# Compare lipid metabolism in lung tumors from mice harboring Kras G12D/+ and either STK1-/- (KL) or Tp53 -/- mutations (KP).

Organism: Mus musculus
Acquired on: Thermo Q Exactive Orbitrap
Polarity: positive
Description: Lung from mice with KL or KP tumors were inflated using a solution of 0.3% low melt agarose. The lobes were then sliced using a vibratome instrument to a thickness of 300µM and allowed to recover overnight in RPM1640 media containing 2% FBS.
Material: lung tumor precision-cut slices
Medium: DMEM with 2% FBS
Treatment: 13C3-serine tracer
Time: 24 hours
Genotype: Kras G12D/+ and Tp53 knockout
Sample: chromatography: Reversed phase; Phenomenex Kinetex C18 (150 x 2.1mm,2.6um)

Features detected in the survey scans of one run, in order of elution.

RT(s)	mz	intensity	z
795	951.741	2.6e6	1
795	864.708	2.1e6	-
795	877.726	1.3e6	1
795	938.794	1.3e6	1
795	912.824	1.1e6	-
795	955.755	1.1e6	-
795	608.527	1.0e6	-
795	961.899	6.8e5	-
796	806.648	5.4e6	1
796	710.572	5.4e6	1
796	848.616	5.3e6	1
796	698.255	4.5e6	1
796	1277.355	4.3e6	1
796	920.709	4.2e6	1
796	917.699	3.1e6	-
796	941.803	1.9e6	-
796	626.572	1.5e6	1
796	807.610	1.2e6	-
796	1137.806	1.2e6	1
796	554.514	1.2e6	-
796	913.827	1.1e6	1
796	769.665	9.2e5	-
796	666.546	8.2e5	-
796	583.586	1.2e6	-
796	646.561	9.2e5	-
796	967.715	7.9e5	-
796	702.588	7.0e5	-
797	666.630	1.3e6	-
797	599.544	1.2e6	-
797	919.705	8.7e5	-
797	881.741	7.9e5	-
797	619.530	6.2e6	1
797	775.668	2.4e6	1
797	582.582	2.0e6	-
797	1136.803	1.6e6	-
797	929.791	1.5e6	1
797	622.614	1.4e6	1
797	719.614	1.3e6	-
797	853.748	7.9e5	-
797	579.517	7.4e5	-
797	829.651	7.0e5	-
798	641.512	4.6e6	1
798	910.820	2.6e6	1
798	632.597	1.6e6	1
798	745.622	1.6e6	1
798	604.602	1.5e6	1
798	942.806	1.4e6	-
798	614.587	1.3e6	1
798	540.535	1.2e6	-
798	634.613	9.1e5	-
798	1074.773	7.4e5	1
798	907.744	7.1e5	-
799	804.591	5.9e6	1
799	687.575	4.3e6	1
799	563.503	2.5e6	1
799	682.634	1.5e6	1
799	882.754	1.4e6	1
799	616.530	1.0e6	1
799	531.462	6.6e5	-
799	591.571	6.2e5	-
799	718.610	1.7e6	-
799	846.638	9.4e5	1
799	651.534	8.0e5	-
799	808.623	6.5e5	-
800	832.664	2.9e6	1
800	669.545	1.5e6	1
800	630.618	2.9e6	1
800	648.629	2.1e6	1
800	1574.330	1.2e6	1
800	940.800	6.6e5	-
800	626.608	6.4e5	-
801	850.668	2.8e6	1
801	801.685	2.3e6	1
801	828.647	1.4e6	-
801	656.618	1.3e6	1
801	612.593	7.7e5	-
802	795.679	1.5e6	-
802	1600.346	5.0e6	1
802	748.586	2.5e6	1
803	1584.318	8.6e5	1
803	821.734	1.2e6	-
803	802.532	7.8e5	-
803	830.606	6.2e5	-
804	844.723	8.8e5	-
804	1593.268	7.7e5	1
805	1635.420	1.0e6	1
805	818.700	1.9e6	-
805	1648.345	8.4e5	-
805	1603.309	7.9e5	1
806	824.615	4.7e6	1
806	851.641	2.6e6	1
806	768.590	6.6e5	-
806	799.640	1.1e6	-
806	869.675	8.9e5	-
806	579.582	6.7e5	-
807	879.745	1.1e6	-
807	919.705	6.5e5	-
807	762.528	6.3e5	-
807	906.804	1.9e6	-
807	626.635	1.8e6	-
807	648.556	1.2e6	1
807	759.609	8.3e5	-
807	907.744	6.8e5	-
808	806.608	3.1e6	1
808	908.808	2.1e6	-
808	907.807	2.1e6	-
808	848.651	1.8e6	-
808	608.625	1.6e6	-
808	812.618	1.2e6	-
808	938.794	1.2e6	-
808	721.594	9.3e5	-
808	794.644	8.4e5	-
808	796.584	7.7e5	-
809	912.824	1.0e6	-
809	599.584	6.8e5	-
810	926.760	1.1e6	1
810	758.606	1.4e6	-
810	978.849	9.1e5	1
810	984.895	6.8e5	-
811	569.514	5.7e6	1
811	589.550	4.5e6	1
811	801.658	3.3e6	-
811	906.743	2.7e6	-
811	838.632	1.9e6	-
811	664.578	1.7e6	-
811	589.519	1.6e6	-
811	625.559	1.3e6	-
811	787.605	1.2e6	-
811	566.554	1.2e6	1
811	568.560	1.1e6	-
811	959.789	9.7e5	-
811	962.800	8.7e5	-
811	939.795	8.5e5	-
811	942.806	7.6e5	1
811	594.506	7.4e5	-
811	888.647	7.3e5	-
811	784.612	6.9e5	-
811	562.541	6.3e5	-
811	909.812	1.9e6	-
811	564.547	1.1e6	1
811	607.470	8.7e5	-
811	956.758	7.8e5	-
811	883.757	7.5e5	-
811	1161.006	7.4e5	-
811	796.667	6.5e5	-
812	645.545	2.7e6	1
812	918.704	2.4e6	-
812	839.554	6.3e5	-
812	800.653	4.7e6	-
812	909.773	3.0e6	1
812	818.685	2.4e6	1
812	624.556	2.2e6	-
812	509.493	1.8e6	1
812	544.530	9.5e5	-
812	820.740	7.3e5	-
813	786.682	4.6e6	1
813	797.653	1.4e6	1
813	919.843	8.8e5	-
813	982.786	7.6e5	1
813	624.629	7.6e5	-
813	1653.382	7.5e5	-
813	725.397	4.8e6	1
813	905.800	2.0e6	-
813	961.796	1.6e6	-
813	958.785	1.1e6	-
813	527.504	1.1e6	-
813	913.788	1.0e6	-
813	802.660	8.8e5	-
813	528.507	7.2e5	-
813	772.622	6.5e5	-
814	916.833	9.5e5	-
814	806.569	6.2e5	-
814	726.544	6.2e5	-
815	642.579	1.3e6	1
815	744.590	8.3e5	-
815	796.621	6.8e5	-
815	974.750	5.5e6	1
815	911.780	4.2e6	-
815	862.686	3.6e6	1
815	1002.821	9.2e5	-
815	853.748	6.3e5	-
816	997.805	5.0e6	-
816	801.621	3.3e6	-
816	712.588	2.1e6	1
816	668.655	2.0e6	1
816	678.639	2.0e6	1
816	650.645	1.1e6	-
816	651.648	9.5e5	-
816	579.582	8.9e5	1
816	852.690	7.1e5	1
816	652.651	9.2e5	-
816	573.487	6.3e5	-
817	912.783	2.9e6	-
817	568.530	8.8e5	-
817	531.463	6.3e5	-
817	800.617	6.4e6	-
817	842.710	6.2e6	1
817	861.682	5.9e6	-
817	908.770	4.6e6	-
817	850.669	2.9e6	-
817	953.809	1.4e6	-
817	834.680	1.4e6	-
817	802.624	9.2e5	-
817	956.859	8.8e5	-
817	965.742	7.1e5	-
818	647.501	1.6e6	1
818	820.663	9.6e5	-
818	629.542	8.0e5	-
818	798.682	6.6e6	1
818	833.711	5.2e6	1
818	878.760	2.5e6	1
818	780.671	2.1e6	1
818	876.660	9.1e5	-
818	609.524	9.1e5	-
818	964.738	7.0e5	-
819	617.512	5.7e6	1
819	595.530	5.0e6	1
819	856.724	3.2e6	1
819	833.241	2.8e6	1
819	998.808	2.5e6	-
819	848.615	9.1e5	-
819	856.747	7.1e5	-
819	930.750	6.4e5	-
819	632.615	6.3e5	-
819	827.672	1.3e6	-
820	832.241	2.8e6	-
820	773.654	7.4e5	-
821	663.575	6.5e6	-
821	859.727	5.5e6	1
821	1314.202	5.1e6	1
821	1292.220	4.6e6	1
821	705.661	2.8e6	1
821	1526.343	1.8e6	1
821	615.566	1.6e6	-
821	1523.332	1.6e6	1
821	731.650	9.3e5	-
821	865.650	9.3e5	-
821	1263.118	9.0e5	1
821	821.666	8.5e5	-
821	1501.350	6.4e5	1
821	610.592	3.7e6	1
821	826.668	2.3e6	-
821	684.569	2.1e6	1
821	890.663	1.8e6	-
821	967.715	1.6e6	-
821	788.544	9.7e5	-
821	748.528	8.5e5	-
821	650.572	8.1e5	-
821	724.645	7.1e5	-
821	759.638	6.9e5	-
821	762.528	6.5e5	-
821	1600.359	6.4e5	-
822	536.512	9.9e5	-
822	824.697	1.8e6	1
822	874.632	1.4e6	-
823	640.624	5.6e6	1
823	864.647	1.1e6	-
823	784.622	9.2e5	1
823	1076.788	8.6e5	1
823	554.551	7.7e5	-
823	670.634	2.3e6	1
823	553.519	2.1e6	1
823	825.620	1.8e6	-
823	971.729	1.0e6	-
823	891.667	8.5e5	-
823	1504.361	7.2e5	-
823	920.847	6.4e5	-
824	823.666	4.1e6	-
824	535.509	1.9e6	-
824	856.747	1.2e6	-
824	692.530	8.5e5	-
824	784.666	6.4e5	-
824	914.723	2.8e6	1
824	691.527	1.1e6	-
825	824.617	3.2e6	-
825	669.545	2.4e6	1
825	864.709	1.4e6	1
825	820.716	1.2e6	-
825	630.545	7.1e5	-
825	837.682	6.8e6	1
825	824.670	2.0e6	-
826	916.679	3.7e6	1
826	622.613	3.2e6	1
826	623.501	2.7e6	1
826	649.516	2.6e6	-
826	590.587	2.4e6	1
826	651.535	2.2e6	1
826	570.546	1.9e6	1
826	609.524	1.0e6	-
826	1079.946	7.1e5	-
826	668.561	2.7e6	1
826	629.541	1.4e6	-
826	801.622	1.2e6	-
826	794.572	7.4e5	-
826	991.817	7.1e5	-
827	608.598	2.4e6	1
827	660.558	1.4e6	1
827	650.520	1.4e6	-
827	849.682	1.2e6	-
828	893.700	4.1e6	-
828	740.523	1.2e6	-
828	962.758	1.0e6	-
828	831.695	6.5e5	-
828	952.806	5.4e6	-
828	896.710	4.8e6	1
828	599.503	2.0e6	-
828	915.796	1.3e6	-
828	576.507	1.3e6	-
828	877.664	9.2e5	-
828	733.593	8.5e5	-
829	954.751	5.6e6	1
829	882.742	3.3e6	-
829	855.745	2.1e6	-
829	953.747	1.9e6	-
829	809.626	1.6e6	-
829	968.719	1.1e6	-
829	857.751	1.0e6	-
829	688.621	1.0e6	-
829	669.650	8.1e5	-
829	811.686	7.8e5	-
829	843.784	7.4e5	1
829	784.585	6.5e5	-
829	826.633	5.5e6	1
829	874.654	4.1e6	-
829	881.801	3.4e6	-
829	917.802	2.0e6	1
829	970.726	1.7e6	-
829	1735.474	1.3e6	-
829	847.798	8.6e5	-
829	1737.480	7.4e5	-
829	776.680	7.1e5	-
829	773.669	6.7e5	-
830	883.807	4.5e6	1
830	741.680	4.4e6	-
830	889.827	2.1e6	-
830	732.590	1.8e6	-
830	1028.790	1.4e6	1
830	838.713	1.4e6	-
830	690.595	9.1e5	-
830	518.369	8.2e5	-
830	978.774	7.9e5	-
830	594.546	4.1e6	1
830	808.622	2.7e6	-
830	1730.518	9.6e5	1
830	804.648	9.2e5	-
830	672.565	7.1e5	-
831	1736.476	9.7e5	-
831	1738.482	7.1e5	-
832	905.790	1.8e6	-
832	742.683	1.2e6	-
832	914.662	7.7e5	-
832	654.618	5.7e6	1
832	712.588	1.9e6	1
832	775.677	1.5e6	-
832	772.666	1.4e6	-
832	835.793	1.1e6	-
832	941.743	7.9e5	-
833	951.741	6.0e6	1
833	667.527	5.5e6	1
833	887.820	4.0e6	1
833	836.761	3.5e6	-
833	772.274	2.8e6	1
833	882.804	2.7e6	-
833	578.512	1.8e6	-
833	774.637	1.2e6	-
833	928.775	9.2e5	1
833	890.830	8.7e5	-
833	743.650	8.6e5	-
833	915.664	7.2e5	-
833	729.637	1.6e6	-
833	602.513	1.2e6	-
833	953.778	1.0e6	-
833	891.833	9.2e5	-
833	840.775	8.7e5	-
833	883.745	8.3e5	-
833	851.673	7.8e5	-
833	739.607	6.8e5	-
834	653.551	1.3e6	1
834	670.577	3.6e6	-
834	600.507	1.1e6	-
835	879.732	5.1e6	-
835	625.517	4.5e6	1
835	809.783	3.4e6	-
835	585.524	3.2e6	1
835	565.519	3.1e6	1
835	621.546	2.3e6	-
835	914.793	2.2e6	-
835	644.531	2.2e6	-
835	825.836	1.2e6	-
835	822.827	1.2e6	-
835	738.604	1.2e6	-
835	916.798	8.8e5	-
835	833.863	8.0e5	-
835	775.640	7.7e5	-
835	889.793	7.5e5	-
835	725.531	6.5e5	-
835	611.540	6.4e5	-
835	929.836	4.3e6	-
835	600.556	1.7e6	1
835	823.829	1.6e6	-
